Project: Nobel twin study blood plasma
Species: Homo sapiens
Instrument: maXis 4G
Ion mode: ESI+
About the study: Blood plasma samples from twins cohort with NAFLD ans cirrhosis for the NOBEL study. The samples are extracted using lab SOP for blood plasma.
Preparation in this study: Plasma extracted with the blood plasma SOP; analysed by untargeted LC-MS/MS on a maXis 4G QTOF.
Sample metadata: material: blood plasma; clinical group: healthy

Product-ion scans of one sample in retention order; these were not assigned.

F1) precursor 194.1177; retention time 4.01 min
MAJOR at m/z 103.025, 123.041, 128.989, 129.973, 135.046, 138.067, 138.119, 146.976, 147.120, 149.091, 165.008, 165.125.
MINOR at m/z 137.137, 177.048.

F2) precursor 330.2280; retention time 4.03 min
MAJOR at m/z 197.071, 213.101, 226.074, 241.098, 283.109, 301.119.
MINOR at m/z 158.095, 168.074, 183.090, 185.110, 198.075, 211.096, 212.095, 224.067, 225.064, 227.080, 227.119, 228.126, 229.094, 239.076, 240.091, 242.105, 243.118, 255.113, 260.072, 262.219, 271.109, 330.228.

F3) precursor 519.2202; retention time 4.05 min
MAJOR at m/z 199.023, 343.186, 519.227.
MINOR at m/z 120.089, 125.065, 195.106, 199.082, 199.141, 209.053, 223.135, 226.886, 239.182, 257.196, 344.193, 349.094, 358.068, 385.085, 413.153, 419.693, 428.190, 431.132, 437.236, 442.488, 446.431, 452.930, 473.148, 498.491, 508.160.

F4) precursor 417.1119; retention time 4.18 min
MAJOR at m/z 104.109, 144.066, 177.092, 177.132, 189.055, 190.068, 206.191, 246.048, 247.046, 279.034, 287.053, 295.064, 303.143, 325.178, 327.125, 344.300, 353.119, 377.123, 381.192, 398.169.
MINOR at m/z 210.087, 213.096, 261.142, 277.089, 281.107, 332.126, 346.234, 360.120.

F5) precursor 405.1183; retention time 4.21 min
MAJOR at m/z 151.039, 229.085.
MINOR at m/z 105.034, 230.087.

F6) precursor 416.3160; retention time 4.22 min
MAJOR at m/z 299.140, 416.315.
MINOR at m/z 81.032, 123.117, 164.071, 174.137, 195.105, 197.102, 212.133, 215.103, 223.091, 224.099, 226.106, 229.142, 240.112, 254.120, 271.144, 271.173, 287.049, 289.066, 298.754, 299.091, 300.142, 305.145, 330.031, 331.082, 344.291, 378.125.

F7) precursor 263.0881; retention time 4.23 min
MAJOR at m/z 263.087.
MINOR at m/z 83.050, 86.061, 101.058, 105.071, 109.103, 118.997, 121.009, 121.101, 132.962, 138.068, 144.917, 165.040, 170.057, 182.917, 198.982, 199.051, 199.102, 201.006, 203.111, 212.023, 219.025, 221.047, 229.092, 232.081, 240.048, 243.102, 257.065.

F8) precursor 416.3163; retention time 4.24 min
MAJOR at m/z 299.138, 416.315.
MINOR at m/z 132.009, 178.088, 178.942, 179.076, 181.068, 197.110, 202.953, 203.078, 211.121, 212.129, 226.105, 226.130, 232.107, 265.145, 273.074, 292.115, 295.050, 299.087, 300.139, 312.128, 313.045, 333.243, 336.992, 359.083, 394.024, 414.173.

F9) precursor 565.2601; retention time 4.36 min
MAJOR at m/z 104.108, 184.074, 389.228.
MINOR at m/z 118.088, 120.084, 165.008, 184.111, 193.014, 217.134, 222.085, 227.096, 248.955, 299.135, 318.177, 318.786, 343.188, 354.062, 366.131, 373.204, 392.205, 394.941, 419.045, 427.263, 434.233, 437.884, 453.104, 534.311, 552.340.

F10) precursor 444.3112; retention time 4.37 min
MAJOR at m/z 299.139, 444.310.
MINOR at m/z 81.069, 97.014, 161.094, 188.150, 202.076, 212.088, 216.032, 222.140, 225.097, 237.107, 251.985, 271.142, 285.169, 300.139, 308.098, 318.034, 325.181, 327.293, 335.070, 342.134, 345.695, 347.110, 356.262, 367.145, 370.282, 371.285.

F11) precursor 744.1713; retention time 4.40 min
MAJOR at m/z 312.014, 395.058, 397.060, 548.658, 608.137, 609.134, 625.134, 744.166.
MINOR at m/z 160.093, 208.990, 241.995, 296.069, 311.042, 334.055, 335.155, 339.013, 340.047, 349.046, 403.031, 421.037, 595.156, 606.807, 611.326, 638.324, 641.193, 670.676, 686.150, 727.152.

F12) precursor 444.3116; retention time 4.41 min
MAJOR at m/z 444.313.
MINOR at m/z 80.945, 92.061, 115.959, 138.897, 168.049, 195.116, 206.140, 245.114, 261.077, 272.174, 280.979, 302.129, 308.179, 326.753, 329.049, 339.102, 349.221, 357.264, 370.271, 385.200, 386.204, 394.460, 403.212, 411.259, 415.077, 430.340, 442.220.

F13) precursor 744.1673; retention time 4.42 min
MAJOR at m/z 333.150, 385.197, 395.066, 608.138, 609.146, 689.913, 728.173, 744.173.
MINOR at m/z 89.042, 190.083, 200.912, 243.112, 297.031, 298.111, 305.158, 323.008, 384.821, 388.966, 419.053, 422.050, 426.191, 515.061, 537.111, 554.104, 584.107, 607.500, 683.279, 699.849.

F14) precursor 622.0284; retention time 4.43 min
MAJOR at m/z 622.030.
MINOR at m/z 123.995, 164.961, 179.969, 184.074, 204.973, 212.910, 247.937, 254.125, 267.945, 282.074, 290.924, 309.952, 320.076, 329.960, 333.154, 347.084, 352.972, 393.964, 396.063, 413.981, 451.549, 455.990, 476.002, 477.990, 540.010, 558.018, 602.619.

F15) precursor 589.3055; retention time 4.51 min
MAJOR at m/z 104.107, 184.072, 343.166, 344.170.
MINOR at m/z 100.947, 124.995, 136.075, 147.999, 221.887, 250.975, 282.152, 290.077, 314.229, 314.935, 330.059, 343.204, 345.171, 371.006, 373.273, 374.242, 374.277, 391.973, 426.068, 447.096, 484.158, 500.016, 572.306, 574.310.

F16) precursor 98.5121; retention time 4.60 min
MAJOR at m/z 87.004.
MINOR at m/z 77.998, 94.030, 96.010.

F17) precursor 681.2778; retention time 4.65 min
MAJOR at m/z 514.190, 649.252, 650.262, 681.268.
MINOR at m/z 136.079, 177.094, 190.083, 197.111, 205.097, 239.125, 240.089, 255.114, 259.060, 264.091, 272.109, 275.078, 299.142, 301.116, 353.128, 425.130, 431.081, 443.157, 451.192, 463.478, 503.456, 567.332, 631.249, 648.270.

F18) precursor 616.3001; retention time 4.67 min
MAJOR at m/z 104.108, 184.074, 480.209, 518.321, 519.333, 536.321, 600.330.
MINOR at m/z 155.086, 168.947, 240.998, 244.100, 250.873, 253.130, 271.956, 283.113, 285.123, 287.949, 301.118, 349.149, 404.164, 418.179, 421.201, 439.523, 483.002, 486.921, 559.117, 567.042, 609.312.

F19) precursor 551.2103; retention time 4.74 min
MAJOR at m/z 184.073, 375.181, 376.176, 487.186, 526.989, 551.210.
MINOR at m/z 87.071, 115.959, 159.113, 171.083, 193.091, 235.068, 242.885, 259.965, 284.891, 299.073, 302.944, 313.200, 324.962, 347.117, 357.178, 373.194, 401.090, 452.949, 478.885, 498.490, 516.299, 519.474.

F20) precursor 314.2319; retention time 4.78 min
MAJOR at m/z 85.029, 127.036, 133.065, 136.111, 151.076, 179.069, 180.074, 202.109, 202.123, 207.030, 213.013, 225.046, 239.835, 253.142, 255.163, 256.170, 257.091, 257.246, 283.106, 312.220.
MINOR at m/z 149.010, 197.132, 217.127, 237.126, 247.044, 255.089, 289.755, 307.161.

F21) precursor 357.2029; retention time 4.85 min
MAJOR at m/z 357.202.
MINOR at m/z 99.080, 121.067, 126.021, 131.068, 141.896, 152.121, 160.120, 165.090, 184.097, 190.980, 191.886, 207.032, 208.973, 209.098, 220.073, 223.046, 224.108, 231.975, 242.101, 243.201, 261.233, 274.088, 285.113, 299.299, 300.993, 337.206, 355.234.

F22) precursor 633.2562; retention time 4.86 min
MAJOR at m/z 104.105, 197.088, 198.899, 242.096, 243.114, 252.100, 269.133, 271.112, 299.137, 345.141, 346.145, 347.123, 401.312, 403.302, 419.313, 420.327, 481.200, 601.270, 633.257.
MINOR at m/z 127.111, 183.118, 221.153, 285.119, 289.116, 302.121, 310.117, 475.544, 597.234.

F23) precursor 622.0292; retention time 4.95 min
MAJOR at m/z 622.028.
MINOR at m/z 104.106, 105.110, 167.939, 184.074, 227.926, 229.919, 245.936, 248.920, 270.980, 284.757, 285.950, 289.943, 309.107, 309.953, 310.993, 351.962, 355.171, 373.106, 393.972, 415.974, 475.990, 478.000, 540.009, 558.019, 559.064, 619.262, 619.378.

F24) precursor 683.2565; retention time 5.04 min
MAJOR at m/z 177.101, 190.083, 195.064, 205.099, 271.093, 271.208, 315.086, 315.134, 317.108, 333.144, 334.147, 443.149, 461.154, 479.169, 529.212, 629.217, 630.217, 649.255, 650.255, 681.275.
MINOR at m/z 187.089, 232.119, 253.081, 297.128, 318.110, 396.470, 491.214, 587.211.

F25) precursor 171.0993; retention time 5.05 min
MAJOR at m/z 171.098.
MINOR at m/z 84.957, 102.065, 109.042, 109.063, 111.083, 112.001, 122.038, 125.089, 131.931, 131.982, 146.999, 153.089, 153.956, 155.063.

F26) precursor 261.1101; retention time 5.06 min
MAJOR at m/z 261.114.
MINOR at m/z 105.069, 123.116, 154.072, 155.074, 155.972, 163.000, 217.088, 220.042, 235.067, 236.040, 249.045.

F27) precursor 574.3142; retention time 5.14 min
MAJOR at m/z 104.107, 184.073, 574.307.
MINOR at m/z 113.962, 125.004, 158.901, 174.101, 174.900, 187.153, 229.032, 282.121, 285.095, 335.190, 345.258, 367.165, 371.263, 392.053, 397.222, 398.203, 454.109, 463.063, 465.124, 501.322, 520.300, 531.516, 538.849, 558.328, 559.319.

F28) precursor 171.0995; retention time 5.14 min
MAJOR at m/z 171.100.
MINOR at m/z 82.008, 84.958, 88.988, 110.982, 111.080, 113.095, 125.098, 150.009, 151.033, 155.974, 167.027.

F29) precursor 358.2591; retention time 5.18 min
MAJOR at m/z 358.261.
MINOR at m/z 81.069, 86.028, 95.087, 101.064, 118.086, 141.086, 144.105, 153.066, 158.948, 181.087, 188.035, 212.090, 217.045, 241.080, 269.087, 269.162, 270.070, 271.083, 278.857, 279.070, 283.107, 287.072, 302.799, 315.086, 342.189, 344.186, 356.197.

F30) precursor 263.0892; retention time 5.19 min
MAJOR at m/z 263.091.
MINOR at m/z 85.097, 125.003, 125.984, 128.061, 131.083, 134.061, 143.086, 147.044, 154.992, 165.004, 172.970, 174.983, 187.124, 194.006, 197.010, 198.088, 202.923, 202.951, 204.143, 209.038, 209.070, 218.790, 227.101, 235.072, 244.100.

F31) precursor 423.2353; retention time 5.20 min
MAJOR at m/z 421.221, 423.236.
MINOR at m/z 80.024, 89.061, 109.064, 141.058, 151.110, 156.966, 159.116, 175.073, 179.112, 189.070, 198.962, 213.150, 221.083, 243.212, 249.113, 266.147, 277.117, 339.992, 355.022, 363.170, 366.041, 371.152, 377.076, 404.912, 420.247, 421.157.

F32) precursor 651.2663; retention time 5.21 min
MAJOR at m/z 255.108, 299.135, 427.152, 651.264.
MINOR at m/z 115.041, 162.090, 191.092, 191.125, 194.079, 211.089, 212.099, 241.096, 256.116, 284.108, 301.126, 302.119, 328.138, 333.143, 427.101, 428.155, 492.116, 531.221, 549.102, 602.967, 616.233, 617.257, 634.245, 649.164.

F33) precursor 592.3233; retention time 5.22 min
MAJOR at m/z 104.109, 184.073, 466.238, 592.329.
MINOR at m/z 86.098, 117.068, 159.099, 171.100, 181.026, 204.082, 245.045, 252.248, 272.881, 284.111, 285.151, 299.139, 307.042, 351.044, 358.053, 416.315, 465.222, 473.011, 532.945, 555.312, 556.292, 574.302, 589.297, 590.310.

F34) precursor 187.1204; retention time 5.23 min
MAJOR at m/z 84.958, 109.101, 153.091, 163.115, 187.118.
MINOR at m/z 97.992, 99.006, 105.005, 115.047, 117.980, 125.987, 127.113, 128.951, 129.094, 129.966, 135.967, 162.006, 164.968, 171.103, 177.977, 181.129, 181.963, 183.020.

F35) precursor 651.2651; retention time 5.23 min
MAJOR at m/z 241.102, 299.134, 301.123, 445.164, 651.274.
MINOR at m/z 143.075, 188.072, 190.086, 194.094, 204.080, 207.094, 226.111, 229.086, 239.118, 251.942, 255.111, 271.107, 283.111, 300.140, 302.100, 394.991, 401.148, 413.184, 427.152, 446.178, 495.226, 588.344, 649.375.

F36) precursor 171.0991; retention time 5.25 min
MAJOR at m/z 171.099.
MINOR at m/z 85.028, 95.090, 98.977, 102.056, 123.044, 125.029, 130.005, 138.017, 146.997, 149.080, 150.072, 152.075.

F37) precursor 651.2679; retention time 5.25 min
MAJOR at m/z 104.107, 434.996, 446.165, 648.234, 651.264.
MINOR at m/z 115.054, 120.079, 138.054, 184.079, 208.943, 211.121, 225.078, 227.081, 228.084, 239.091, 246.919, 255.104, 256.103, 285.117, 289.114, 342.402, 437.210, 441.540, 496.169, 527.682, 553.034, 606.120, 615.249.

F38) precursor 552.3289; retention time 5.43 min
MAJOR at m/z 104.107, 184.074, 552.332.
MINOR at m/z 86.099, 124.999, 185.079, 299.117, 412.216, 454.298, 534.321, 535.322.

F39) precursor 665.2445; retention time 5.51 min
MAJOR at m/z 160.077, 187.091, 188.073, 233.095, 269.128, 315.097, 315.139, 333.105, 443.144, 444.150, 461.158, 511.202, 529.213, 530.199.
MINOR at m/z 80.946, 84.076, 133.082, 174.090, 205.094, 211.087, 215.086, 236.063, 336.134, 425.134, 439.222, 467.222, 581.927, 636.463.

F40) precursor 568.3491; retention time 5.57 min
MAJOR at m/z 104.105, 109.095, 110.095, 123.080, 147.118, 184.072, 192.138, 211.148, 250.872, 259.204, 264.216, 279.199, 283.077, 302.155, 321.251, 356.294, 357.296, 535.335.
MINOR at m/z 157.062, 215.140, 229.160, 262.215, 329.142, 447.059, 473.759, 529.197, 543.207, 550.341.

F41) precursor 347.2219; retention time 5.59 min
MAJOR at m/z 165.090, 329.214, 347.226.
MINOR at m/z 86.922, 99.043, 99.079, 111.043, 137.098, 145.102, 149.098, 155.909, 159.116, 161.019, 163.109, 175.119, 177.135, 187.074, 187.109, 191.105, 198.870, 201.091, 203.101, 211.011, 218.127, 260.128, 275.172, 283.210, 311.208.

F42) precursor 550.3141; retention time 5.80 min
MAJOR at m/z 104.108, 184.073, 550.317.
MINOR at m/z 125.005, 166.064, 171.099, 174.092, 185.077, 189.044, 196.958, 212.915, 213.085, 237.067, 257.098, 293.217, 308.891, 321.265, 328.790, 339.279, 345.086, 354.890, 357.281, 396.219, 427.927, 442.182, 444.301, 492.273, 532.304.

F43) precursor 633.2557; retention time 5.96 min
MAJOR at m/z 104.107, 215.091, 299.140, 300.148, 633.260.
MINOR at m/z 162.075, 184.076, 197.107, 199.086, 218.891, 223.096, 271.141, 274.268, 285.122, 287.203, 295.113, 301.114, 321.202, 332.123, 347.117, 361.249, 405.219, 427.042, 427.146, 451.184, 495.203, 572.185, 573.236.

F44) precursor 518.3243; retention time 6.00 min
MAJOR at m/z 184.074, 518.329.
MINOR at m/z 104.104, 111.079, 123.041, 125.001, 142.999, 185.076, 217.041, 231.253, 294.967, 324.145, 329.143, 333.093, 342.339, 357.240, 368.152, 369.099, 383.111, 412.748, 436.232, 448.803, 463.084, 474.873, 488.186, 492.299, 498.467, 499.231.

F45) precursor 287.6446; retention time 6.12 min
MAJOR at m/z 83.052, 93.067, 104.101, 106.091, 109.100, 110.974, 112.990, 118.919, 130.046, 136.932, 139.033, 146.061, 148.011, 168.964, 170.059, 174.945, 182.101, 184.073, 198.966, 222.196, 228.983, 240.099, 247.098, 251.125, 272.166, 278.811, 279.139, 286.106.

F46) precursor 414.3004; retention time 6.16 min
MAJOR at m/z 76.037, 147.117, 169.101, 175.149, 215.180, 321.258, 323.274, 339.272, 414.304.
MINOR at m/z 83.084, 131.084, 135.115, 140.966, 148.125, 149.131, 157.083, 158.079, 163.155, 171.121, 201.162, 203.181, 213.163, 238.140, 240.173, 266.176, 268.171, 341.277, 349.215.

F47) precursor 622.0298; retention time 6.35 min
MAJOR at m/z 622.030.
MINOR at m/z 95.086, 118.091, 181.962, 202.167, 208.965, 223.932, 224.921, 229.922, 241.949, 245.934, 247.931, 267.210, 271.804, 274.948, 311.944, 316.949, 331.958, 352.942, 393.973, 411.989, 413.973, 415.972, 477.991, 540.013, 541.025, 558.018, 619.273.

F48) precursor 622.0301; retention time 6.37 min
MAJOR at m/z 622.032.
MINOR at m/z 104.108, 184.198, 193.197, 194.963, 227.924, 232.917, 243.935, 245.936, 269.936, 274.930, 285.949, 290.920, 291.932, 331.954, 353.960, 373.966, 393.971, 413.983, 455.989, 476.997, 477.987, 540.011, 541.010, 556.638, 558.012, 591.520, 619.340.

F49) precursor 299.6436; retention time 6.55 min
MAJOR at m/z 86.096, 93.070, 112.993, 123.088, 124.090, 136.936, 154.940, 162.947, 184.072, 202.829, 207.072, 227.072, 240.100, 253.198, 254.125, 291.148, 291.746, 293.104.
MINOR at m/z 105.110, 144.097, 190.962, 215.103, 227.023, 240.038, 281.197, 288.974, 293.911, 296.056.

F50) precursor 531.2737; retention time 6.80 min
MAJOR at m/z 119.085.
MINOR at m/z 120.089, 133.065, 135.078, 263.129, 397.199, 531.277.

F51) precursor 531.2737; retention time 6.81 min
MAJOR at m/z 119.085.
MINOR at m/z 81.029, 115.086, 118.085, 120.089, 133.065, 135.079, 235.150, 263.127, 264.132, 397.200, 411.183, 415.212, 531.274.
